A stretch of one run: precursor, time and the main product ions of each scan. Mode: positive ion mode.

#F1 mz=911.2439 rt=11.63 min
#Mass,RA
111.117,7
118.035,8
120.012,6
184.071,11
211.097,8
237.109,8
271.112,8
291.110,6
309.133,6
319.039,6
323.142,6
341.112,6
344.992,6
347.908,8
369.233,8
398.978,6
535.250,7
554.010,100
555.011,13
580.008,6
623.261,6
695.382,6
854.652,9
855.602,6
909.402,9
909.593,12
909.689,7
911.241,21

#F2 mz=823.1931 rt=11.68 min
#Mass,RA
126.070,6
147.100,6
168.986,5
173.148,5
195.146,6
221.039,7
238.118,4
254.105,5
262.234,6
297.134,5
305.003,6
318.149,6
349.141,6
349.195,5
387.194,5
414.990,5
442.258,5
479.367,5
507.438,5
525.138,5
554.006,100
555.001,6
660.597,4
762.601,8
819.414,6
820.428,9
821.427,12
821.488,6

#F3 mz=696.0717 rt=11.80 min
#Mass,RA
121.101,6
122.033,6
155.073,7
176.064,7
216.938,7
221.128,6
240.948,7
250.251,7
251.088,7
262.253,100
263.254,10
280.264,12
298.286,6
299.112,6
305.244,7
310.238,6
319.017,9
323.161,9
337.104,23
337.161,6
352.169,7
417.238,8
488.483,7
500.490,6
680.549,7
693.472,21
694.463,8
696.073,21

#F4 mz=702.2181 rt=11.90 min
#Mass,RA
133.087,19
161.131,10
167.054,28
181.095,12
223.063,59
224.062,12
225.043,44
262.253,88
280.267,10
281.048,15
281.265,13
285.006,43
286.009,11
299.063,67
300.060,15
301.058,17
311.155,10
341.014,19
355.068,100
356.070,37
357.068,33
359.029,97
361.025,16
371.097,18
373.077,24
374.080,10
415.035,11
429.084,16

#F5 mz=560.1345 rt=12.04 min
#Mass,RA
223.064,14
224.063,22
225.062,23
226.060,7
227.047,8
229.037,7
268.998,7
269.997,5
270.998,7
284.052,6
286.008,10
287.008,28
288.009,6
289.001,7
299.057,8
299.086,5
300.071,11
301.064,24
302.062,18
303.057,8
305.019,6
355.065,11
356.071,5
357.069,29
358.063,26
359.068,11
557.436,8
560.130,100

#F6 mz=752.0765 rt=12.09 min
#Mass,RA
115.109,14
117.092,29
173.123,9
173.153,100
174.156,13
175.134,27
185.131,16
213.114,12
214.156,22
231.196,45
233.173,20
237.106,7
243.174,11
255.156,9
269.716,19
289.242,16
291.216,8
307.245,14
309.224,11
337.107,11
367.173,9
427.307,7
485.341,9
496.354,7
591.265,7
749.264,9
749.519,7
750.561,9

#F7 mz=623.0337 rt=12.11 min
#Mass,RA
245.934,7
247.929,6
248.986,6
267.937,5
269.937,5
274.932,4
287.947,7
289.949,7
309.950,4
329.957,7
331.951,17
333.946,4
337.106,4
351.960,16
353.954,5
393.969,27
411.979,4
413.974,14
415.972,16
455.989,10
457.983,4
475.992,18
477.985,33
478.985,5
540.004,78
541.010,7
558.017,28
623.029,100

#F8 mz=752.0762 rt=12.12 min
#Mass,RA
115.076,9
115.109,26
117.094,14
173.152,100
174.153,8
185.133,20
189.151,6
214.159,7
231.196,46
233.173,20
234.173,5
289.234,19
291.214,8
301.214,13
307.247,5
309.166,7
366.290,6
388.271,5
429.282,16
445.315,7
463.364,8
541.415,6
545.369,5
561.388,6
749.263,10
749.468,6
750.265,9
750.536,6

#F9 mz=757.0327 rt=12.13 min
#Mass,RA
101.092,7
115.112,23
117.090,15
173.153,40
174.155,11
188.102,5
201.104,6
214.152,8
231.194,19
232.193,7
243.170,5
261.109,5
272.189,8
277.184,5
289.234,12
307.242,9
331.232,5
371.118,5
429.277,6
433.211,6
455.288,6
543.377,6
701.439,5
736.529,5
754.059,12
754.563,12
755.046,14
757.027,100

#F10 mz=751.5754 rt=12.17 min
#Mass,RA
101.096,5
115.078,5
115.113,28
116.116,5
117.092,23
157.124,9
173.153,100
174.156,9
175.134,22
185.136,14
189.152,6
214.156,15
231.193,37
232.126,6
233.174,28
234.174,6
269.723,7
289.235,15
291.217,8
371.238,5
405.328,5
424.330,6
427.299,5
429.280,11
482.368,6
487.328,8
540.412,5
751.586,9

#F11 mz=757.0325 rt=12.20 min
#Mass,RA
115.112,12
117.091,4
173.154,35
174.158,7
185.137,4
214.156,22
229.045,3
231.194,14
232.201,4
233.175,5
249.202,3
272.205,3
289.243,5
311.220,5
359.269,3
370.263,3
371.242,5
429.281,8
430.286,3
487.331,3
501.350,3
545.361,3
659.468,3
754.056,5
754.553,8
755.049,5
755.458,2
757.030,100

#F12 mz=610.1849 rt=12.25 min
#Mass,RA
111.079,8
167.055,48
168.056,8
197.077,11
239.095,41
266.997,8
268.973,10
285.004,21
286.005,26
286.999,9
295.157,10
299.060,53
300.062,17
307.265,8
337.108,14
344.979,12
355.067,100
356.073,27
357.073,20
358.080,9
374.082,10
400.985,11
417.039,10
418.998,17
419.994,10
420.986,11
447.295,8
517.279,8

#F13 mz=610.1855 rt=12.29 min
#Mass,RA
149.042,14
167.058,41
193.086,6
221.085,13
239.096,66
240.097,13
241.091,6
267.001,8
285.009,62
286.002,12
287.006,10
299.069,24
300.067,13
303.017,19
344.977,18
355.068,100
356.081,19
357.065,17
359.027,7
371.105,9
373.081,14
400.983,10
401.987,7
415.029,19
419.001,14
421.003,8
515.038,6
607.429,8

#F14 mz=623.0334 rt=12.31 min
#Mass,RA
147.002,5
204.973,7
208.969,5
267.946,7
269.935,8
277.140,5
287.949,5
309.951,6
329.955,7
331.954,20
333.954,5
351.958,6
353.964,5
354.918,6
393.971,24
413.978,17
415.985,12
455.989,18
457.983,7
475.999,16
477.988,34
478.986,7
493.993,6
540.010,85
541.003,16
558.020,28
621.442,17
623.038,100

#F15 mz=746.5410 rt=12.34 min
#Mass,RA
115.112,32
117.089,13
173.154,100
174.158,18
175.136,10
175.155,7
177.110,16
177.146,8
185.135,27
199.145,8
214.159,13
231.197,38
233.174,32
249.203,9
255.151,10
321.162,7
323.182,8
365.138,8
369.261,12
445.317,7
487.324,8
538.424,8
559.529,9
685.720,7
735.524,10
743.412,7
744.484,8
744.542,12

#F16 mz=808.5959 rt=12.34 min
#Mass,RA
137.081,6
164.048,4
175.042,4
181.089,7
203.059,7
211.123,4
237.113,4
239.096,4
247.125,4
267.116,6
267.161,6
283.211,4
327.055,4
327.149,5
397.179,4
433.103,4
457.336,5
471.320,5
483.380,5
506.981,4
507.387,5
560.525,4
624.574,4
685.602,4
805.540,11
806.489,4
806.568,10
808.593,100

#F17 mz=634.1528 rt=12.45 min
#Mass,RA
223.065,22
224.063,15
225.056,24
226.046,15
227.039,15
268.995,9
283.044,8
285.008,10
286.008,8
287.008,14
288.004,9
299.064,21
300.066,12
301.056,15
302.062,20
303.057,13
306.019,8
355.069,18
356.073,28
357.067,44
358.068,44
359.062,19
361.022,15
362.028,9
373.102,8
374.091,10
431.093,10
634.150,100

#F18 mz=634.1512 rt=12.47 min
#Mass,RA
167.054,10
223.062,15
224.064,21
225.058,19
226.049,20
227.042,20
270.980,10
285.010,16
286.007,11
287.006,20
288.010,8
289.009,9
299.068,17
300.055,17
301.059,28
302.059,22
303.014,11
342.012,8
355.071,11
356.069,24
357.065,44
358.068,42
359.067,17
361.028,21
362.030,17
363.024,9
373.102,10
634.152,100

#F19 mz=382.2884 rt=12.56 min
#Mass,RA
137.057,17
152.070,10
163.077,11
164.105,9
175.029,10
178.082,21
180.103,11
183.123,12
193.082,15
209.081,10
210.082,10
225.114,12
225.155,19
234.108,12
236.140,20
253.081,15
264.144,13
269.175,10
280.180,18
291.171,68
292.170,24
307.157,14
308.190,10
321.324,10
336.232,100
336.284,12
337.233,27
382.284,24

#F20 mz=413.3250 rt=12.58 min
#Mass,RA
111.046,8
131.047,7
151.039,6
153.031,6
173.133,7
185.104,6
199.146,6
209.104,5
213.220,5
223.093,6
231.185,10
238.113,7
239.120,7
323.173,7
324.146,8
329.156,6
350.163,5
355.196,6
355.232,5
393.182,5
411.314,8
413.323,100

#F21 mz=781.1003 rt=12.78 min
#Mass,RA
115.112,41
117.093,46
157.124,11
173.154,100
174.153,27
175.131,56
185.130,22
214.159,15
223.068,9
225.045,12
231.193,58
232.046,9
232.186,22
233.175,20
243.179,14
251.191,13
291.214,30
309.243,10
311.220,9
347.277,14
371.235,13
372.100,9
430.281,12
446.126,9
482.370,9
487.313,11
488.322,10
779.539,14

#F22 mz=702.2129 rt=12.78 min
#Mass,RA
157.119,10
175.132,10
223.061,23
225.042,20
266.999,8
280.143,8
281.049,13
285.024,10
297.088,22
299.062,47
300.064,19
341.020,13
342.027,10
355.070,100
356.074,11
357.060,10
359.032,56
360.024,14
361.022,9
371.097,14
373.078,21
429.092,15
430.085,9
431.092,12
475.382,9
545.383,9
574.414,11
685.436,18

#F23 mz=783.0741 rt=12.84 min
#Mass,RA
115.112,34
117.091,25
159.138,6
173.154,100
175.131,16
185.131,12
214.155,5
231.194,40
232.202,8
233.176,21
243.174,7
249.205,7
272.196,9
289.237,12
291.221,5
298.745,5
347.280,6
369.266,7
371.238,9
405.318,6
445.314,7
487.322,9
776.555,6
779.541,9
780.566,10
781.090,5
781.186,7
783.069,10

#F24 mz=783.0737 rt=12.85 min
#Mass,RA
115.112,39
117.092,22
124.088,6
159.136,8
173.155,100
174.155,10
175.133,28
185.135,11
191.165,8
214.154,16
231.156,9
231.197,44
233.179,16
234.177,6
243.195,5
255.163,6
269.722,6
289.235,11
291.214,11
307.250,6
347.279,8
405.320,6
429.280,6
487.319,8
779.570,6
780.580,9
781.175,5
783.082,9

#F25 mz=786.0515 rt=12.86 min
#Mass,RA
115.113,24
117.083,3
124.087,17
173.154,47
174.157,5
175.138,4
185.133,14
214.155,11
215.163,9
231.192,24
233.175,7
243.175,4
289.234,4
295.153,4
307.251,7
311.225,4
369.259,8
371.240,5
429.281,8
445.308,5
487.327,8
606.550,4
624.553,6
750.591,4
783.088,6
783.177,5
783.576,11
786.050,100

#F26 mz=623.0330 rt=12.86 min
#Mass,RA
111.082,5
125.096,5
168.001,5
287.945,7
289.943,7
290.934,6
292.913,7
311.154,5
331.959,11
332.958,5
351.959,11
393.974,19
395.972,7
413.976,14
415.968,8
455.983,15
457.983,5
475.991,20
477.986,28
478.986,7
539.879,5
540.006,71
540.145,6
541.009,16
542.017,7
558.016,39
559.027,6
623.033,100

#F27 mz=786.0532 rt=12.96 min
#Mass,RA
115.113,20
117.091,5
124.086,5
173.152,37
174.156,5
175.131,5
185.135,15
214.158,8
231.197,26
232.195,4
233.176,5
243.176,9
272.698,6
289.240,3
311.217,3
312.217,4
330.241,3
347.279,3
369.267,4
371.244,4
429.280,5
430.286,3
445.313,3
588.533,4
783.080,8
783.576,13
784.078,6
786.049,100

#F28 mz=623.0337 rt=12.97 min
#Mass,RA
115.073,6
181.046,6
197.116,6
209.017,6
264.206,6
289.945,9
307.154,14
309.101,7
334.963,8
338.149,7
351.964,9
354.952,6
365.139,9
374.019,7
379.171,6
393.962,16
413.974,10
455.985,19
475.982,9
477.988,39
540.007,75
541.004,11
542.003,6
558.024,21
563.355,9
586.449,6
620.395,6
623.030,100

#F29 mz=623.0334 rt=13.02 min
#Mass,RA
119.998,5
132.989,6
184.978,5
197.078,7
211.090,9
246.922,6
331.953,7
333.945,7
351.957,10
353.953,7
371.960,10
373.971,7
393.969,8
395.971,6
413.975,15
415.964,15
431.992,6
455.985,24
457.969,7
475.998,14
477.991,22
540.007,100
541.019,8
558.029,20
559.014,6
602.036,5
621.423,8
623.032,76

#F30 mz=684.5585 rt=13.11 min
#Mass,RA
99.078,33
117.077,36
144.079,33
181.087,30
209.048,31
221.117,39
275.010,33
309.280,48
311.298,36
313.186,35
349.203,33
359.213,100
360.235,31
367.151,32
382.182,33
447.150,31
464.190,31
495.258,33
496.263,38
522.906,32
569.208,33
608.407,39
609.407,31
645.436,41
646.455,52
664.489,31
665.629,31
682.282,48

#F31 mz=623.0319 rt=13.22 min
#Mass,RA
123.044,11
166.093,8
195.105,13
195.922,8
222.120,7
238.115,7
267.993,7
268.988,10
282.282,7
289.945,9
307.151,8
333.948,9
351.966,12
354.950,14
381.990,8
393.970,19
415.987,8
438.286,8
455.997,12
475.989,19
477.993,28
501.102,7
540.008,100
540.998,10
558.020,18
567.306,9
619.387,7
621.449,9

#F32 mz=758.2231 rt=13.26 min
#Mass,RA
149.046,9
167.055,44
221.086,6
225.042,31
239.095,38
281.050,19
282.052,7
285.009,7
299.060,100
300.065,23
301.058,14
302.052,5
341.015,12
344.981,10
355.073,21
359.028,60
360.027,11
361.023,9
362.992,6
415.037,25
416.036,13
429.089,24
430.076,6
430.100,7
431.084,7
503.105,15
504.107,9
505.104,5

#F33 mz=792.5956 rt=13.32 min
#Mass,RA
99.045,1
128.105,1
163.143,1
170.963,1
173.087,1
173.159,1
175.136,1
177.107,1
199.162,1
203.047,1
211.101,1
215.016,1
235.123,1
283.114,1
301.126,1
338.117,1
381.243,1
417.277,1
419.195,1
434.243,1
450.211,1
483.379,1
501.246,2
733.535,1
772.498,1
789.626,1
790.583,1
792.596,100

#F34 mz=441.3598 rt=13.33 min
#Mass,RA
101.066,6
108.080,6
148.123,7
155.072,9
168.116,7
179.110,5
181.085,8
191.178,5
197.149,6
221.125,6
237.098,5
265.158,5
302.148,5
312.176,8
336.232,6
353.039,5
367.146,6
367.169,6
367.225,7
373.267,10
381.152,6
384.208,7
401.202,5
403.266,25
405.181,6
439.313,5
439.464,7
441.357,100

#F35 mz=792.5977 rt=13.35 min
#Mass,RA
109.103,2
111.077,2
129.098,3
130.104,2
133.086,2
197.082,2
217.108,2
223.066,2
233.157,2
267.170,3
287.170,2
307.169,2
365.139,2
376.330,2
404.003,2
411.152,2
417.188,2
431.345,2
495.274,2
499.370,2
559.302,2
602.997,2
648.452,2
670.476,2
752.234,2
789.508,2
789.551,2
792.596,100

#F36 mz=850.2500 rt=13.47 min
#Mass,RA
149.043,6
167.055,12
223.064,23
224.057,7
225.041,7
281.051,13
285.010,16
286.015,8
297.082,7
299.061,44
300.060,13
341.017,10
355.070,100
356.070,44
357.070,15
359.027,47
360.032,15
371.100,35
372.099,11
373.079,11
374.080,6
429.087,31
431.085,8
445.123,9
446.124,7
792.598,26
793.597,14
794.597,7

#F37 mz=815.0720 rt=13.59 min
#Mass,RA
115.111,12
116.115,11
117.095,10
150.092,6
173.153,55
175.141,9
185.133,23
214.156,34
231.201,7
232.201,9
243.176,6
248.198,6
286.128,7
289.234,7
295.164,7
307.248,14
311.145,7
313.200,6
321.280,6
347.283,7
371.237,6
387.277,11
429.293,11
567.307,6
812.094,10
812.622,24
813.091,16
815.071,100

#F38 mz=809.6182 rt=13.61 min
#Mass,RA
99.081,4
101.096,4
115.076,5
115.110,19
117.091,19
157.123,7
159.139,4
173.154,100
174.156,12
175.132,14
185.138,8
189.149,4
214.154,8
231.192,19
232.198,10
233.174,19
234.175,4
289.234,11
291.221,6
307.250,7
327.765,3
347.280,3
371.236,5
405.319,3
429.273,4
463.371,4
485.344,3
775.554,3

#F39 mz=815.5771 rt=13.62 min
#Mass,RA
101.101,15
115.110,26
117.091,12
125.014,12
173.151,100
174.153,13
175.130,16
181.082,14
185.134,34
186.127,17
214.155,14
231.193,38
232.205,15
241.216,14
243.180,16
249.202,12
272.186,20
289.242,19
311.217,19
337.109,14
371.236,15
372.240,19
383.153,14
673.482,17
793.569,12
795.536,12
812.602,18
815.576,92

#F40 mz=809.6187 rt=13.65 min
#Mass,RA
115.114,38
117.088,30
159.138,15
173.153,100
174.159,12
175.133,44
203.162,7
214.152,17
231.194,65
233.173,22
234.176,9
243.176,18
249.209,9
270.217,9
272.199,9
289.234,20
291.213,12
307.239,7
347.275,27
369.260,7
387.267,8
405.318,11
445.312,9
540.407,7
545.367,8
677.478,9
749.265,7
809.614,55

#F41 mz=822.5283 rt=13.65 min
#Mass,RA
173.152,4
195.059,4
233.171,5
253.106,4
269.140,3
353.230,4
355.071,4
355.318,3
374.184,4
379.300,4
387.114,4
403.212,7
411.181,4
418.231,3
429.378,4
434.246,4
474.992,4
477.209,5
651.470,3
652.954,3
682.279,3
762.571,3
764.564,100
765.564,52
766.571,13
771.411,4
785.526,4
819.590,5

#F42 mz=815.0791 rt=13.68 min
#Mass,RA
101.097,6
115.111,17
117.093,20
173.153,51
174.157,10
185.133,10
186.139,4
214.156,32
231.142,5
231.192,13
232.204,7
233.176,9
243.177,11
255.154,5
272.198,5
289.240,4
301.216,8
311.224,6
347.275,5
348.280,6
369.257,7
429.299,8
545.356,5
561.390,5
812.101,11
812.588,12
813.097,10
815.071,100

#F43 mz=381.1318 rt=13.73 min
#Mass,RA
113.117,6
121.079,7
149.062,6
191.098,5
195.102,8
201.155,4
204.141,5
209.085,6
217.078,7
234.110,5
251.135,6
253.142,9
263.135,8
267.116,5
277.098,6
323.151,11
336.233,16
337.171,5
337.232,7
340.149,5
381.130,100

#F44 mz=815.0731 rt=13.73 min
#Mass,RA
115.113,12
117.091,7
118.097,4
157.122,4
173.154,39
174.157,4
175.133,4
185.135,12
214.154,19
231.194,14
232.199,11
233.178,3
243.174,3
272.198,4
289.238,4
347.272,4
370.264,3
371.237,3
427.303,3
429.280,4
430.280,4
485.341,3
603.392,3
630.939,5
796.549,3
812.081,8
812.595,12
815.071,100

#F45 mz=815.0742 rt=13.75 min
#Mass,RA
115.112,13
117.089,4
157.123,3
173.154,36
174.157,5
185.135,8
214.155,14
231.196,10
232.196,4
233.185,2
243.176,8
247.190,2
272.195,2
289.239,4
308.256,2
371.243,6
388.265,2
427.301,4
430.285,4
487.319,3
561.400,2
601.417,3
735.508,2
737.500,2
812.101,8
812.597,16
813.087,11
815.072,100

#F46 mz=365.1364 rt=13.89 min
#Mass,RA
104.994,7
158.961,7
193.089,7
233.166,6
234.112,6
236.129,6
237.107,13
243.098,12
275.096,6
305.180,11
307.154,11
309.123,6
309.198,7
319.166,7
321.174,7
332.263,6
363.217,6
363.280,10
365.135,100

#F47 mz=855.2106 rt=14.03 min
#Mass,RA
124.086,4
158.962,4
167.058,4
223.060,9
225.046,4
281.049,4
285.009,10
286.010,4
299.061,27
301.056,6
311.150,4
355.069,19
356.072,22
357.065,22
358.080,4
359.022,12
360.025,9
361.024,12
371.100,7
372.098,6
373.093,8
374.081,6
429.090,8
430.105,4
851.530,4
851.571,4
853.531,4
855.202,100

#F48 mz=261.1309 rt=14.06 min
#Mass,RA
110.069,5
132.985,5
148.096,5
161.096,4
174.128,6
176.125,5
179.110,5
186.167,5
200.110,5
204.074,5
204.136,4
204.152,5
215.133,5
218.160,5
246.157,6
261.129,100

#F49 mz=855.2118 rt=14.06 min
#Mass,RA
167.053,3
168.081,3
216.925,6
223.066,10
225.068,5
226.949,5
285.012,3
286.013,4
299.061,4
300.058,4
301.061,4
355.069,19
356.071,20
357.068,13
358.071,6
359.025,5
361.028,6
362.922,3
371.096,3
372.103,4
373.083,4
374.078,3
429.097,4
445.125,3
851.545,5
851.614,3
852.534,5
855.208,100

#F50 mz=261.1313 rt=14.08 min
#Mass,RA
132.983,5
134.070,4
134.094,4
162.103,5
164.119,4
169.088,6
176.019,5
176.111,4
188.118,4
206.119,4
217.164,5
221.218,4
222.165,3
261.129,100

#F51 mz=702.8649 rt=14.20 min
#Mass,RA
158.964,20
226.951,100
227.952,2
294.937,4
362.926,15
430.914,6

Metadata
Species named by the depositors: Colostethus panamansis
Acquired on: maXis
Study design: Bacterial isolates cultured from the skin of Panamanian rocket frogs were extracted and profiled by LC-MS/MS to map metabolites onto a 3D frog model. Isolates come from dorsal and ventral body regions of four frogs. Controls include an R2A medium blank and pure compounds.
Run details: extract: ethyl acetate; medium: R2A broth; setting: ventral skin
Data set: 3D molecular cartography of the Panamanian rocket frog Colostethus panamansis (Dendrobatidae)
